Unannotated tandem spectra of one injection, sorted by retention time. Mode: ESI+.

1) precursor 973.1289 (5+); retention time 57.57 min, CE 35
1942.661 100
1929.954 95
934.651 42
1168.366 37
1087.776 35
1140.496 34
1059.077 29
1978.492 15
1851.606 14
1974.767 14
1996.578 12
1922.866 10
1985.483 9
1994.579 9
935.325 8
1794.628 7
952.456 6
1908.163 6
1000.063 5
1132.888 5
517.354 5
1280.011 5
838.836 4
630.495 4
1133.629 4
1118.231 4
943.837 4
1200.192 4

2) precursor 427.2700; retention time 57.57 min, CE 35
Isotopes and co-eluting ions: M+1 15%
409.438 100
327.335 85
391.263 33
269.101 31
353.375 28
339.280 28
333.240 16
277.223 12
355.288 10
314.934 10
369.260 9
342.092 7
183.154 7
267.049 6
297.048 6
398.211 6
185.047 6
334.138 6
341.320 5
328.380 5
313.165 5
174.968 5
213.113 4
380.653 4
325.194 4
384.945 4
365.190 4
164.027 4

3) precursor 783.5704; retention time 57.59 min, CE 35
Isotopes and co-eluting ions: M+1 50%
432.520 100
766.255 97
620.554 93
647.563 69
629.555 61
727.521 30
617.907 25
761.521 23
399.167 16
604.410 15
693.805 15
638.722 15
686.639 15
621.245 15
622.145 14
599.194 13
596.190 7

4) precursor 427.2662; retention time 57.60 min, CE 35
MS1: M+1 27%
327.235 100
409.435 70
269.109 51
353.369 25
408.817 18
392.402 18
337.014 12
185.097 11
380.748 9
417.987 8
418.826 8
239.117 7
391.463 7
366.027 6
397.136 6
191.126 6
283.058 6
333.039 5
381.471 4
383.002 4
252.253 4
354.177 4
309.235 4
250.922 3
367.181 3
288.912 3
374.300 3
257.208 3

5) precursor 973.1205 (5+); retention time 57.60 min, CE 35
1087.694 100
1871.089 62
1140.085 56
952.216 56
1957.092 43
1168.505 42
934.860 40
1960.362 38
1059.212 37
1978.694 34
1980.843 33
1953.586 32
1952.592 26
1984.851 18
1971.209 18
1881.253 18
1909.220 16
912.080 16
1967.389 12
1950.518 12
961.296 12
1088.820 10
1987.358 10
1080.417 10
1955.311 9
1112.201 8
1895.891 8
1104.898 7

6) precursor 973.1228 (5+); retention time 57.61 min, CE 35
1998.939 100
1988.928 80
1087.589 49
1140.042 39
934.824 37
1168.423 32
1059.002 31
952.309 27
1985.038 16
1987.370 16
912.153 6
1997.957 6
1088.304 6
1132.988 5
1169.177 5
1972.617 5
1930.079 4
906.902 4
1140.655 4
1978.714 4
937.020 3
1994.981 3
1059.870 3
1914.782 3
1992.879 3
1981.387 3
1034.331 3
1411.711 3

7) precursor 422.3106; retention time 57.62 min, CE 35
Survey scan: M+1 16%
369.214 100
269.109 90
386.895 45
229.051 25
351.432 22
299.258 21
404.441 21
341.311 20
373.327 18
413.424 17
365.989 16
372.683 16
355.168 16
405.353 14
267.202 13
286.791 11
342.211 10
330.236 8
337.215 7
265.296 7
381.027 6
343.154 6
406.993 6
394.007 5
251.152 5
285.277 5
246.810 4
385.199 4

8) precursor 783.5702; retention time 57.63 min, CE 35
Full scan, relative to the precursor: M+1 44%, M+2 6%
761.457 100
765.860 40
611.042 21
767.566 19

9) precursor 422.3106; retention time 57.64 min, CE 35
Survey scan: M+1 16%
405.277 100
370.336 46
287.132 41
365.177 39
376.735 34
397.954 31
359.220 28
167.001 24
406.485 22
215.233 20
261.774 20
225.088 16
334.143 15
414.284 15
229.075 11
269.201 10
352.068 9
361.240 8
412.259 8
293.175 7
284.328 7
379.051 7
147.825 7
374.230 7
356.323 6
288.053 6
271.306 6
257.200 6

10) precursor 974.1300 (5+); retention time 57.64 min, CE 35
1087.908 100
935.040 57
1140.309 48
952.430 39
1964.502 28
1059.264 27
1168.635 22
1962.940 20
1970.406 19
1988.426 19
1996.188 16
912.347 12
1975.780 9
1969.515 8
1141.062 7
1999.615 6
1034.603 6
1909.995 6
906.964 5
1133.484 5
935.880 5
949.082 5
1940.062 4
1060.369 4
1990.298 3
1411.976 3
1450.799 3
848.213 3

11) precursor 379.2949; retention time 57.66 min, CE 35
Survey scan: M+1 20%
361.327 100
362.262 25
344.313 11
290.204 3
343.338 2
255.267 2
273.207 1

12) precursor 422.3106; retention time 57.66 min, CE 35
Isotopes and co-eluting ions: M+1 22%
269.080 100
404.227 35
368.820 32
369.437 32
351.291 27
386.908 18
337.383 14
405.178 13
391.116 11
359.195 7
373.219 7
376.120 7
355.096 5
240.263 5
257.272 5
291.033 5
341.297 4
319.200 4
267.331 4
413.066 4
179.042 3
127.906 3
324.895 3
195.217 3
277.984 3
343.385 3
392.007 3
250.874 3

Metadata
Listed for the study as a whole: food metagenome, blank sample
MS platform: LTQ-FT (Thermo Fisher Scientific)
Run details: organism: food metagenome; food: Bread
Project: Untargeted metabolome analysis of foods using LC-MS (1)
